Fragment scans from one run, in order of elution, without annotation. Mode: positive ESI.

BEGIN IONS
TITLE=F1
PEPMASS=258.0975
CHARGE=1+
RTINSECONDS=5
145.9462 4
168.1090 8
168.9712 11
173.0372 7
175.1831 6
183.0759 30
197.1825 26
198.0543 8
199.1126 6
199.9634 19
202.1815 13
211.9625 13
215.1758 14
216.0386 10
217.1871 39
223.2235 17
225.1108 13
227.9940 8
239.2875 13
240.0685 52
241.2328 100
255.2671 6
END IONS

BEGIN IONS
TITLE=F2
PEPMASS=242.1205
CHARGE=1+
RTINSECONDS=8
81.0333 12
127.1399 4
136.9455 4
156.0182 8
156.9491 5
179.2074 2
179.9245 15
182.1600 66
183.1264 16
185.2405 7
196.1799 38
199.9492 36
200.9914 13
210.0994 21
213.1263 14
224.1069 100
225.2276 56
END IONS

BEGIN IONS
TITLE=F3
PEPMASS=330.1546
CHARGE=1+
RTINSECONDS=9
99.0392 11
145.1335 35
165.0327 14
180.9803 12
186.1504 100
210.9379 26
213.1146 20
215.0188 20
237.1602 18
245.0211 13
254.0873 29
257.2183 14
258.1942 18
258.8219 12
270.1088 29
271.0368 13
285.0143 21
288.9626 17
299.6718 16
311.1336 55
312.1981 40
313.3127 36
END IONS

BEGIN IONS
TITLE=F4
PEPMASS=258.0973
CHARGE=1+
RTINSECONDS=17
69.0649 10
106.1255 20
128.0856 14
129.0026 14
147.1352 10
175.1648 11
185.1451 7
186.0937 73
197.1750 13
199.2542 39
201.7722 19
212.9245 10
213.9805 14
215.1647 40
216.9069 23
223.2428 17
226.1464 12
230.0889 14
231.0145 9
240.0227 68
241.2271 100
248.0168 23
END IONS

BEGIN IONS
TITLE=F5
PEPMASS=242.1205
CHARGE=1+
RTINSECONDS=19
110.0310 10
119.0356 7
127.0710 7
130.1228 7
135.0394 7
142.0872 16
156.1810 9
168.1704 8
170.2040 7
181.9741 100
183.0858 16
198.0219 38
199.1309 5
200.0909 17
207.1931 16
209.0219 10
213.1982 14
216.0742 3
224.1626 86
225.1295 57
END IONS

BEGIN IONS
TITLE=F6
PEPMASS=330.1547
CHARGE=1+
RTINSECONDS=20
129.0531 9
137.0279 11
145.0296 29
186.0781 100
187.0136 28
210.9536 16
233.7304 8
239.9572 9
248.0758 26
251.1137 7
252.1535 11
256.0777 12
259.1490 15
267.3134 11
269.7901 12
270.8717 12
273.1314 8
281.3395 8
287.3333 10
288.8134 9
312.2609 77
313.2299 41
END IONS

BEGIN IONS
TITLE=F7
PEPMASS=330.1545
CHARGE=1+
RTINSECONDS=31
72.9926 14
165.1836 10
186.0864 100
198.1485 11
201.0574 22
211.1691 27
213.1950 18
229.1924 25
244.9478 19
248.0579 35
249.0366 23
253.1462 25
255.1766 13
258.0661 39
269.1561 14
270.2247 10
272.3004 25
288.9305 19
299.9868 14
311.3448 36
312.2831 32
313.1312 65
END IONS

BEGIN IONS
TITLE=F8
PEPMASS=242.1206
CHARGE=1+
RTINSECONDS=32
81.0416 5
94.8690 8
99.0630 5
112.0997 9
135.1352 8
137.1366 17
156.9488 10
161.1082 4
165.1333 10
178.1718 5
182.0638 46
183.0171 4
184.2275 5
184.9471 10
196.2240 26
200.0329 5
200.9787 8
214.2004 4
215.0308 7
218.9190 11
224.2304 100
225.1754 18
END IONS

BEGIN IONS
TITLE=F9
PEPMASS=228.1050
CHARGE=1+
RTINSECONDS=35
88.1092 4
124.0244 7
143.1132 5
147.0650 14
150.1865 11
151.0817 18
167.1613 11
169.9833 76
172.1965 14
186.8796 30
193.0994 11
210.1592 100
211.2094 28
219.0864 33
END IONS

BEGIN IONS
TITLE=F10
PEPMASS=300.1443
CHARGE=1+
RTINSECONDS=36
135.1718 8
162.1636 7
181.1154 13
195.2490 8
198.9881 5
225.0672 3
228.1515 15
229.1057 14
230.2368 4
237.8609 4
238.9708 8
240.2170 13
242.1556 4
251.9856 4
258.1253 24
259.0006 12
264.1908 14
282.1725 97
283.2326 100
END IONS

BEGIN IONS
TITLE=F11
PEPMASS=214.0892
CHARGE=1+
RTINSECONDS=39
58.0621 4
98.9866 6
129.9506 3
154.1676 19
170.0816 22
172.9376 9
179.2289 13
186.1387 14
196.1374 100
196.8732 23
END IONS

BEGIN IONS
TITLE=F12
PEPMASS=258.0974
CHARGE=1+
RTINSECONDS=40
88.0857 8
99.1141 13
124.0461 7
128.0345 6
146.9769 20
149.1002 24
154.1372 6
181.1741 28
183.0644 8
186.1637 51
197.1474 11
198.0481 10
198.9561 24
199.9471 95
214.2275 16
215.1658 34
216.1389 34
217.2247 24
224.1846 6
228.2166 15
240.2466 41
241.2391 100
END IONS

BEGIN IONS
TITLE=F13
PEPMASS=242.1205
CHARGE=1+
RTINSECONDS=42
88.1027 15
124.1270 4
126.1256 10
133.0736 14
135.1333 5
144.9909 9
150.9154 21
156.8140 19
170.0489 13
172.0459 9
181.9921 100
184.0429 16
195.0239 6
196.0958 26
198.0859 13
200.0968 25
200.9817 32
211.9883 5
213.2557 6
223.2164 10
224.2034 70
225.1053 29
END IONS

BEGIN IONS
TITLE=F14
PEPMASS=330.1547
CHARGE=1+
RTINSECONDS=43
135.0891 26
148.0377 17
186.1071 75
200.0208 16
244.9722 22
247.8863 34
249.1143 17
251.0085 16
252.1139 24
253.1725 15
254.0877 19
257.0890 13
258.3047 16
270.0177 32
271.0155 16
272.0799 20
283.0650 13
288.1387 24
289.2409 30
295.3627 24
312.3521 100
313.2784 83
END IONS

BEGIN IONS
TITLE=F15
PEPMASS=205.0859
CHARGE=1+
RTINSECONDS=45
63.0012 2
123.1008 7
132.9891 5
135.1766 11
142.9315 2
145.0464 6
146.9517 59
149.0344 100
159.1761 2
161.1644 2
163.1961 22
164.0128 14
164.9094 2
172.1977 2
187.0939 38
188.2429 5
END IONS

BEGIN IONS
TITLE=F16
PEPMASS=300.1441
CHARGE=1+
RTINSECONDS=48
148.1045 10
168.1062 10
169.1109 6
182.2055 8
186.1142 8
188.2247 12
202.2185 20
215.8920 10
217.1733 9
238.0320 19
240.1358 22
242.0883 14
244.1133 15
254.1531 29
256.0920 5
257.1886 10
259.1377 11
264.2832 7
270.9451 17
275.7922 6
282.1776 100
283.1990 76
END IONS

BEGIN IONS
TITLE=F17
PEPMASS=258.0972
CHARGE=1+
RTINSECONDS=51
127.9308 14
139.0325 19
160.0000 7
173.1991 32
175.0638 14
181.1169 12
183.1104 9
186.1617 43
198.0529 28
200.1354 25
211.9783 22
213.0779 33
214.0730 12
215.0308 13
216.2739 12
216.9869 66
223.0415 35
225.2416 42
233.9183 13
239.1801 67
240.1383 69
241.1417 100
END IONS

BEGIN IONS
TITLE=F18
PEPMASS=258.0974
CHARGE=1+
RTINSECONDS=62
71.0122 9
109.1273 8
116.0923 15
123.0522 10
135.1451 5
141.1851 14
161.0657 9
176.0140 11
178.9767 5
181.0638 6
184.1568 7
186.0838 16
197.8790 48
202.0377 6
213.9106 10
215.0754 18
216.1276 7
217.0335 56
226.0984 5
230.9758 4
239.9417 100
241.1548 54
END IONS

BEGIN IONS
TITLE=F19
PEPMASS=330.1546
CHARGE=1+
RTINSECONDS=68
73.0595 10
145.1415 14
177.0904 10
186.0515 100
187.0992 14
211.0228 20
213.0280 9
237.2089 11
244.8544 11
247.9668 21
254.0786 17
258.1235 26
270.3231 13
270.9674 14
272.0439 9
286.0233 10
293.8316 18
311.3670 40
312.2813 37
313.1280 26
320.9880 11
321.8211 12
END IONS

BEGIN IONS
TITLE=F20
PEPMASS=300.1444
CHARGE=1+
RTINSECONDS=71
111.1480 6
123.0873 18
170.9972 6
173.1653 6
199.2499 12
209.0385 7
214.2122 11
215.0547 5
224.8563 12
237.9750 12
240.0797 28
243.0893 8
249.1171 5
254.3217 6
255.2560 6
258.9452 18
262.0742 7
264.0454 17
268.1910 6
271.1146 6
282.2625 66
283.1570 100
END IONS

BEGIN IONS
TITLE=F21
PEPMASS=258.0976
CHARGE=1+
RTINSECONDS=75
99.1210 11
109.1449 7
110.0287 11
148.0314 7
161.2093 26
182.0401 5
185.1171 14
187.2271 16
190.9156 20
195.9814 9
198.2185 40
199.2423 12
200.1499 14
201.2205 39
216.0634 18
217.0921 78
223.1725 16
230.0504 28
239.2620 10
240.1941 100
241.2164 83
248.9745 37
END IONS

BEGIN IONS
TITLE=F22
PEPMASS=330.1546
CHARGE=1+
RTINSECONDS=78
72.0732 11
118.9423 8
145.1272 27
186.0446 100
187.0526 20
229.1892 11
231.8638 22
244.9288 19
247.9697 31
249.0864 25
251.9920 12
254.0117 12
255.1314 24
256.0186 12
258.1792 47
270.1045 35
272.3017 37
288.1555 23
288.9181 13
294.2007 26
312.3083 70
313.1347 85
END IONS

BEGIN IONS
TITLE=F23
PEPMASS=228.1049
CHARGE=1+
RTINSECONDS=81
70.0056 16
110.0119 20
138.0580 12
151.0853 54
167.9416 11
171.0130 9
172.1085 12
185.0459 28
187.1131 86
192.1974 92
200.1358 43
210.2188 100
END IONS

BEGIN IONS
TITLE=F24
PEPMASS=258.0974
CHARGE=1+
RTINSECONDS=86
80.9176 8
102.1402 7
120.0011 8
137.1240 13
151.0991 5
160.1836 9
174.1327 23
185.2148 21
186.0692 45
197.1976 8
197.9673 16
199.0049 7
200.2078 10
201.0092 15
205.1482 16
216.9342 100
227.7813 27
239.2556 12
240.2889 73
241.1874 63
END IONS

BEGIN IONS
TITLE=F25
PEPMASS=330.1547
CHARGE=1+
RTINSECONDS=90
145.0964 19
183.2288 18
186.1211 100
211.0032 29
224.0089 13
232.9175 23
244.9469 15
245.9260 16
248.0282 23
255.0878 14
268.1388 17
270.0612 17
270.9380 14
272.0917 29
272.9322 16
285.3062 19
288.1343 15
288.9868 20
302.1093 21
311.2456 24
312.3157 67
313.1978 70
END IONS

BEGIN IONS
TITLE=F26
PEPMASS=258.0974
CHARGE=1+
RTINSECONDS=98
129.1506 5
133.1294 5
156.1206 3
160.0098 4
167.9957 10
169.1680 5
175.1856 3
176.9182 5
181.1752 6
184.1840 3
186.0197 7
196.1946 3
198.1774 9
199.1044 6
205.2108 9
214.0930 6
217.0626 32
234.9944 24
239.0152 11
240.0146 36
241.2306 100
242.0557 8
END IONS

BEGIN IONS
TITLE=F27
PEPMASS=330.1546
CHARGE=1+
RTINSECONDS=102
144.9688 21
149.1967 12
153.1346 16
186.1022 100
187.0837 16
213.8746 15
229.1730 14
230.1708 12
244.9616 16
248.1095 32
248.9753 18
253.0505 21
256.2366 16
258.1263 27
269.9498 58
271.0305 16
271.9041 19
273.0748 15
281.2663 14
302.1710 13
311.9763 67
313.2696 45
END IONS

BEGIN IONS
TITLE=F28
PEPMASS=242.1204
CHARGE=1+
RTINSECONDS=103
81.0917 38
112.0104 27
124.9340 17
136.9516 19
138.1614 19
157.0290 6
161.0395 20
175.1350 24
182.0937 69
183.2021 13
185.1061 20
196.1873 29
196.9597 13
198.1604 35
199.0614 24
199.9947 34
201.0292 91
206.2452 12
214.8815 6
223.2480 25
224.1840 100
225.0757 50
END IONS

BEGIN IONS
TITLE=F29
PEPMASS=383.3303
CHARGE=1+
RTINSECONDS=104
157.1823 7
163.1466 15
175.0811 10
183.1821 7
215.2513 8
219.2338 5
247.2677 28
253.2976 13
263.1202 5
298.9530 7
300.7564 13
311.1154 7
321.1916 12
323.0958 32
324.1052 9
325.0649 16
327.1772 8
337.2105 5
338.9547 5
347.1596 11
365.2446 100
366.2609 48
END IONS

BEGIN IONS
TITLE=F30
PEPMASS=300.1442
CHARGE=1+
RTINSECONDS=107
106.1409 9
108.0709 6
121.1619 5
124.1301 6
135.1180 16
140.0005 9
163.1998 7
199.1202 11
201.9041 4
212.1924 14
225.2138 8
237.2652 11
237.9988 16
238.9821 6
240.1240 29
241.0928 6
254.3110 17
257.0319 5
258.0527 18
258.9659 24
282.0345 80
283.0761 100
END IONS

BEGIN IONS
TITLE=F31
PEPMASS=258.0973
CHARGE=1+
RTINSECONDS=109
160.0857 14
173.0821 32
186.1225 37
198.0081 39
211.1159 32
212.2692 14
215.2109 35
216.1989 23
216.9178 15
222.1902 14
229.9396 6
232.9379 6
240.1878 100
241.1446 64
250.9952 16
END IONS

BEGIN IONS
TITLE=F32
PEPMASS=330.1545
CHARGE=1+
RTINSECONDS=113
135.9810 14
145.0621 14
186.0472 100
187.1665 19
207.1250 40
245.0593 33
248.1239 21
252.0408 47
253.0115 14
254.0616 30
255.7214 17
256.7230 26
258.1900 23
267.3030 14
269.1073 26
269.9896 50
284.1589 33
285.3341 16
288.9790 26
311.2585 40
312.2417 70
313.1477 60
END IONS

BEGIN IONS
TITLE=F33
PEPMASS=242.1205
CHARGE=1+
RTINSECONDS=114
82.9152 7
149.0830 16
177.2128 11
182.1871 100
196.0942 22
197.1994 10
198.0203 6
201.0287 74
205.2123 9
206.2633 14
210.1659 10
212.0016 6
223.1019 4
224.0872 95
225.1200 46
232.8559 12
END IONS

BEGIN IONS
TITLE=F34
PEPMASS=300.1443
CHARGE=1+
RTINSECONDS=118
155.0329 8
161.1942 8
166.1642 8
168.1491 15
208.2552 16
213.0107 6
216.0448 7
224.0489 8
225.2841 14
237.2975 6
237.9523 6
240.0714 36
241.0927 11
242.0584 8
244.1703 13
247.2181 13
254.1649 32
257.1129 8
257.7526 18
270.1722 7
282.2465 100
283.2444 96
END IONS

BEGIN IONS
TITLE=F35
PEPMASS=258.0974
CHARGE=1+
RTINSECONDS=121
129.9379 15
143.1104 24
159.2039 24
184.8401 5
186.0395 37
187.1779 36
202.0407 6
211.1843 30
212.0048 11
215.2285 5
217.0309 92
222.1481 11
230.0510 13
239.1961 19
240.2591 25
241.1732 100
END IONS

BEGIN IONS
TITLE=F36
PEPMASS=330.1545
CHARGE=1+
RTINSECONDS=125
136.9341 16
145.0510 24
177.1159 16
186.0631 78
205.1045 16
227.1820 17
245.1118 22
252.0416 26
253.0207 32
254.0756 34
256.2389 16
270.0841 67
271.0041 28
272.2776 27
287.1898 18
287.9184 19
288.9842 27
295.0538 24
311.3679 46
312.2268 88
313.2766 100
316.9850 47
END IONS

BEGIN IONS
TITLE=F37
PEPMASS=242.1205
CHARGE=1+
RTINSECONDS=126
57.0193 11
80.9154 8
102.0748 9
134.0715 10
135.1706 12
165.1216 20
167.0716 11
181.1643 18
182.0801 100
182.8313 3
196.1693 21
198.0050 11
198.9030 2
199.9099 4
200.9849 17
209.2503 5
213.8872 10
219.8404 3
224.1972 67
225.2375 26
END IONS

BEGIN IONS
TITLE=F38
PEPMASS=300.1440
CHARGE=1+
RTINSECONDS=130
106.0750 6
147.1860 7
167.9455 13
169.0255 6
180.1800 7
200.1309 12
204.1137 6
219.0195 8
237.9854 6
238.7306 7
239.9891 8
241.1938 10
242.0131 17
243.2280 5
254.2120 25
258.1409 21
258.9976 39
264.2138 4
265.1941 8
277.1277 7
282.3491 91
283.2245 100
END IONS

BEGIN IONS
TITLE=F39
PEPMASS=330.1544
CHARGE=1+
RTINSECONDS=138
145.1042 7
186.0579 12
225.1016 1
239.1176 2
240.1019 2
253.1099 1
255.1124 1
256.1151 1
258.0977 1
269.1281 1
283.1074 11
285.1228 1
297.1227 3
298.1299 4
299.1385 3
301.1548 1
314.1260 2
315.1306 1
330.1552 100
END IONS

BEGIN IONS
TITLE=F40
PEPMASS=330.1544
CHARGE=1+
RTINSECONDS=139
145.1668 2
193.1519 3
230.1991 3
240.0527 24
253.1868 8
263.1669 11
264.1573 3
267.1251 4
270.9048 5
281.1999 13
283.1541 12
285.2727 7
286.2236 7
295.0969 21
297.1774 10
298.1625 100
299.1674 3
302.1068 5
311.3452 6
312.3176 19
313.1717 94
314.2006 3
END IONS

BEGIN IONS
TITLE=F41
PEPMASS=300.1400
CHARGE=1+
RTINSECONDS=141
106.0372 2
199.2375 2
200.1276 3
219.0884 2
237.1806 3
241.2166 6
254.1588 17
255.2143 4
256.9086 2
258.1169 2
264.0513 3
265.1923 2
268.2983 4
272.1922 2
282.2404 14
283.1768 100
283.8518 2
285.2092 2
298.0827 2
END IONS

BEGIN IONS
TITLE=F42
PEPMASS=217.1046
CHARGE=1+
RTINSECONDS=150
57.0078 2
131.0756 1
133.9389 17
136.0187 2
141.1833 3
143.1705 5
147.0824 2
151.0931 3
155.0573 53
156.0130 2
157.1108 25
158.9712 7
171.0959 5
173.0467 70
174.1385 5
176.0029 62
184.9556 8
188.0275 3
198.1656 16
199.1529 100
204.1054 4
END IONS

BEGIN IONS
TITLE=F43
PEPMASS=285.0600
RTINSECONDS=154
104.9920 90
125.0592 2
128.9534 9
155.0316 10
164.9199 13
173.0416 3
181.0827 3
197.0779 3
198.0303 3
202.9215 6
203.1751 6
215.0583 19
225.0359 100
225.1142 8
226.0261 10
229.1046 16
242.1034 5
243.1126 75
253.1047 2
256.1155 3
257.1310 5
285.0574 11
END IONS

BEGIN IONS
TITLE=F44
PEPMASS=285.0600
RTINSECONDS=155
104.9487 26
126.1419 2
133.0328 4
134.1215 2
177.1977 2
178.1732 2
197.0556 3
203.0221 8
211.1278 2
214.9910 5
224.9671 100
226.0794 7
227.0744 2
239.1222 3
240.0810 2
241.0795 3
243.1634 3
249.1456 3
253.1013 5
266.3298 3
267.0774 11
268.0201 3
END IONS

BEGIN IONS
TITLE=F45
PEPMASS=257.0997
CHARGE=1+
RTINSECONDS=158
117.1298 40
125.1585 4
131.0109 6
151.0596 7
157.1793 4
159.0421 100
161.1807 5
173.0089 5
175.1794 21
193.0841 12
194.1571 5
196.1247 8
197.0821 9
199.0953 5
212.9870 11
215.1598 13
221.2359 7
225.0807 13
229.2451 13
238.1701 17
239.2217 70
240.2463 4
END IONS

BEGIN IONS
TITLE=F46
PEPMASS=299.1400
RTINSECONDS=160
122.9655 26
167.1761 13
179.2215 11
185.1417 11
199.1609 32
211.1995 28
217.0798 68
221.1257 12
223.1658 10
224.9677 25
239.2192 31
241.1478 12
252.2139 15
253.1539 38
254.2865 20
255.1631 27
257.1406 15
263.0917 23
267.1360 39
271.3135 21
281.1138 100
282.0990 27
END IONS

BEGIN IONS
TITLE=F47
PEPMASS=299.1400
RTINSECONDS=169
173.2016 6
177.0862 8
193.1095 8
198.1251 6
199.2117 22
211.0988 5
217.0778 6
225.1560 15
238.1285 8
239.2436 23
241.1515 10
243.2243 8
253.2530 14
255.1499 7
256.2302 5
257.2680 9
258.2094 39
263.2707 7
267.2563 6
271.2202 22
281.1739 100
282.2810 20
END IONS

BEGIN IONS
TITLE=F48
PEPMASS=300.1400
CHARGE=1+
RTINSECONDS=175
139.1425 1
203.1663 2
240.1268 2
241.2440 9
254.2090 1
255.1913 3
258.3161 1
259.1937 15
277.0116 2
282.3102 7
283.0982 100
284.1380 1
END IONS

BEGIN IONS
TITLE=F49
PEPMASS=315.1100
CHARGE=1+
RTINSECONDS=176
85.0047 13
135.1103 1
137.1350 1
153.1789 6
154.1024 1
156.9120 1
171.1675 1
181.9420 1
185.1161 1
226.2511 1
244.2278 1
254.2675 1
255.1489 92
256.1462 12
269.0803 2
269.9633 1
274.1795 4
283.0825 100
287.1508 6
297.1036 43
298.1276 4
END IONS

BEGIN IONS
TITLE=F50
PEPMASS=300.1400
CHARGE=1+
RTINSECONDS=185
99.1105 3
241.1306 11
241.8553 2
255.1527 3
259.1558 4
264.1615 1
268.0856 2
272.1285 2
282.2603 3
283.0916 100
284.1744 2
END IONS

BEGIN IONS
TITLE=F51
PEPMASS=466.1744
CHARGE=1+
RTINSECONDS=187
119.1312 7
146.1234 9
164.9207 30
186.0579 22
263.0112 8
337.0229 14
393.0856 100
458.1700 7
END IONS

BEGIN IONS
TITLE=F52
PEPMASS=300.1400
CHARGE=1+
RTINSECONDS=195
169.2214 6
200.0911 1
225.2035 1
230.1003 1
237.9391 1
239.0781 1
239.9617 3
241.1321 2
242.0803 1
254.1586 2
255.1809 4
258.2126 2
258.9487 2
271.2583 1
283.1269 100
284.0949 2
END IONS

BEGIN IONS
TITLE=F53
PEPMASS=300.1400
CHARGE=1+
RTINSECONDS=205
156.8457 1
168.0276 2
182.9006 3
223.1558 2
239.0063 2
240.0869 4
243.1804 1
259.0331 4
262.7849 2
264.1546 3
276.9475 1
282.9828 100
284.2014 2
285.2121 1
END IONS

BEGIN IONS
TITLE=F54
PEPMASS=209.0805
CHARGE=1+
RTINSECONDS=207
149.0072 100
163.1093 1
167.0212 56
168.0659 1
189.8139 2
191.0382 91
192.2326 2
END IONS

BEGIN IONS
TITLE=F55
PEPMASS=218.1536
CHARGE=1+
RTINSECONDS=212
114.0959 9
120.0928 9
125.0782 14
126.1609 7
142.9513 18
145.0801 7
156.0329 33
158.1205 100
159.1181 55
160.0049 7
171.1647 11
172.1860 4
176.1650 32
177.0600 85
179.1137 7
187.1874 43
191.0990 6
199.9485 81
200.9308 9
END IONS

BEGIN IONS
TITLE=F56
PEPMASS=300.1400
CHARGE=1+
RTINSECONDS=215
106.0740 1
151.0458 3
160.9942 1
168.2010 1
193.0832 1
232.1601 1
238.1729 2
239.1059 1
239.9680 1
241.0446 2
242.1467 2
254.1253 1
258.2552 2
259.1422 2
282.2084 9
283.0976 100
284.0120 1
END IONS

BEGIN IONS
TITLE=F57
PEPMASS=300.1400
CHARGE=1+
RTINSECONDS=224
102.0941 2
106.1116 2
127.1280 1
134.1581 1
135.0042 3
199.0948 9
200.1996 2
225.1360 9
236.7629 1
239.9996 5
240.9297 3
242.0198 2
243.2090 2
254.0614 5
256.1422 5
258.1153 1
258.9723 15
264.3041 9
265.2266 2
271.0130 2
282.3446 27
283.1356 100
END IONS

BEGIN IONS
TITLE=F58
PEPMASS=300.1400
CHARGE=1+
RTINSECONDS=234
106.1162 1
168.0543 1
223.2293 6
226.1989 2
238.0375 1
254.3044 2
255.2210 2
258.9127 2
264.1995 2
265.2496 1
282.3107 17
283.1805 100
END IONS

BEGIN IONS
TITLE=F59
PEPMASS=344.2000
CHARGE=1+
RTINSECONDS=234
144.1016 16
145.1056 5
181.1577 9
182.1625 9
183.1732 7
186.0567 5
186.0802 4
230.0625 4
258.9847 4
262.9005 7
265.1785 4
283.1895 15
284.1931 72
285.2067 100
312.0999 23
END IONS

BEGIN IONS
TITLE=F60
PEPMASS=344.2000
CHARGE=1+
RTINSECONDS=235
85.1015 18
144.1486 3
165.0686 2
183.2175 7
210.0147 2
212.1098 2
212.9815 2
219.2164 2
256.1620 3
262.9163 12
264.1726 2
284.2965 24
285.2176 100
286.1256 4
291.2333 2
303.2242 3
306.2671 2
308.2047 2
309.3447 4
317.7352 3
326.2509 14
327.2168 27
END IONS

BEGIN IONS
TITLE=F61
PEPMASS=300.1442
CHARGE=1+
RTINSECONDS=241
119.1233 1
162.1919 4
190.0537 2
212.1539 2
221.2620 1
223.1518 3
240.2289 3
242.1556 4
244.1026 1
265.2161 2
267.1617 2
271.2383 1
281.3365 2
282.2868 9
283.1767 100
END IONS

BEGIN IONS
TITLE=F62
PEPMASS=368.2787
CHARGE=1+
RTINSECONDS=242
85.1216 58
95.1224 6
121.1276 8
123.0337 11
133.1554 15
144.1913 6
151.1669 6
157.0560 14
163.1583 5
189.1435 98
207.1675 68
227.1142 5
241.1947 6
253.2175 5
309.2274 63
310.2029 4
322.3608 5
327.0576 8
349.6858 5
350.3556 17
351.1961 6
368.2750 100
END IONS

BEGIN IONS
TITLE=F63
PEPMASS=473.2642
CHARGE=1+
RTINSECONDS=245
313.1500 11
320.9498 11
345.2188 6
357.1233 18
379.3652 6
388.9933 8
392.4658 6
399.2480 7
409.3191 15
412.9591 44
413.9612 10
415.1552 45
415.9873 9
417.2921 7
427.4021 6
428.8755 18
431.1176 7
437.4315 45
454.8445 48
455.4516 100
456.3107 11
464.0976 6
END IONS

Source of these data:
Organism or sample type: Homo sapiens
Instrument: LTQ Velos ETD
Study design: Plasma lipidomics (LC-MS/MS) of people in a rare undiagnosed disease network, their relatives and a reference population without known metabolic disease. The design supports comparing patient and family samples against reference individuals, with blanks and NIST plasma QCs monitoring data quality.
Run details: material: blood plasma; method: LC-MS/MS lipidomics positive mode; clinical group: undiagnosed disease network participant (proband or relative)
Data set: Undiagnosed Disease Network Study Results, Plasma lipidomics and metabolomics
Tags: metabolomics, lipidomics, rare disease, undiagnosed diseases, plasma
